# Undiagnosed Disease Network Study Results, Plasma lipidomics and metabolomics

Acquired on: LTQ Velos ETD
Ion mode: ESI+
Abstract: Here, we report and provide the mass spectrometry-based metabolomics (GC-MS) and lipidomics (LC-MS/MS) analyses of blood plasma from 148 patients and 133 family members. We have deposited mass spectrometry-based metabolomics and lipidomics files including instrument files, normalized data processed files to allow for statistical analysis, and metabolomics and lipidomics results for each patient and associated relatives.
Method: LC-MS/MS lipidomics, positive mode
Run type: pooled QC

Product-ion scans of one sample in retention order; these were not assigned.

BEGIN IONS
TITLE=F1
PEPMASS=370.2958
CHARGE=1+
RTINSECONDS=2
79.0827 3
81.0931 10
95.0750 6
98.0908 14
121.0468 2
123.0464 100
154.0715 36
199.1355 29
217.0674 8
339.3357 10
END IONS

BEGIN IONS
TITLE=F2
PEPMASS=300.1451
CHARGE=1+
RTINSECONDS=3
168.0897 15
241.0821 18
242.1772 21
245.0888 13
252.9969 22
254.1803 19
256.1822 10
263.9229 10
273.9415 11
283.2929 100
END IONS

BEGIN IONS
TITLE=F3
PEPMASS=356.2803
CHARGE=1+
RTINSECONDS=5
81.0715 11
84.1145 8
122.9585 100
139.9780 82
154.1093 14
185.0872 6
199.0932 15
217.1379 8
299.0362 9
338.3803 9
END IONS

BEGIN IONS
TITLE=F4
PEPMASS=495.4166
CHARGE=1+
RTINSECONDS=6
123.0859 8
140.0137 100
154.0706 18
342.1786 51
356.2062 79
410.8658 5
464.2645 31
476.7912 4
478.1631 6
486.7502 7
END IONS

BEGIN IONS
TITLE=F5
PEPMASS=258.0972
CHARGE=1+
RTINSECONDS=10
148.1343 34
184.2023 7
198.1016 35
217.0892 42
220.2152 12
222.0870 59
222.9978 13
226.1977 12
240.2118 100
241.1692 18
END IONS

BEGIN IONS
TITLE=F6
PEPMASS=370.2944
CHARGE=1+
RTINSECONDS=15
95.0928 4
98.0728 13
123.0266 100
124.0931 3
154.0591 30
199.0739 29
217.1078 9
311.2324 4
339.2080 5
352.2056 2
END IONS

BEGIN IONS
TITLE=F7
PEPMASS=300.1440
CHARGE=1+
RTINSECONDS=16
127.0039 29
157.0589 15
198.1779 8
229.1602 9
240.9262 18
257.9834 14
259.1211 10
272.1322 10
282.1725 44
283.1589 100
END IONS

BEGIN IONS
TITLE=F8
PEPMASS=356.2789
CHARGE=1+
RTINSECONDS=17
123.1440 100
140.1100 74
154.1316 32
199.2344 22
217.1649 6
221.0346 5
300.8610 6
309.9495 5
325.1509 5
338.1599 12
END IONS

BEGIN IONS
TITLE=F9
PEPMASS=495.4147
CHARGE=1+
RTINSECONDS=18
123.0667 6
140.0367 63
140.9171 4
154.0595 11
342.3105 41
343.3848 6
356.2630 69
464.3444 13
477.2270 4
495.4075 100
END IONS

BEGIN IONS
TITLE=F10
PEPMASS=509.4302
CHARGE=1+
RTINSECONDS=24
154.0723 29
356.2468 100
357.2434 4
426.9346 4
449.1028 2
449.8408 3
478.3700 24
479.3843 6
491.2299 3
492.2013 4
END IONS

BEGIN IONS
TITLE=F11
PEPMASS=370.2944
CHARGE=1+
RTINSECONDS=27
95.0449 4
98.0531 9
122.9953 100
149.0308 3
154.0441 30
199.0506 26
217.1219 9
243.2906 3
339.2106 7
353.2540 3
END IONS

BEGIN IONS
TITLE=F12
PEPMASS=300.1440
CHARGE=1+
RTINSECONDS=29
204.8593 25
240.2312 13
240.9181 34
242.2157 67
242.8369 24
255.9260 14
258.9434 14
272.3365 47
282.1014 48
283.0638 100
END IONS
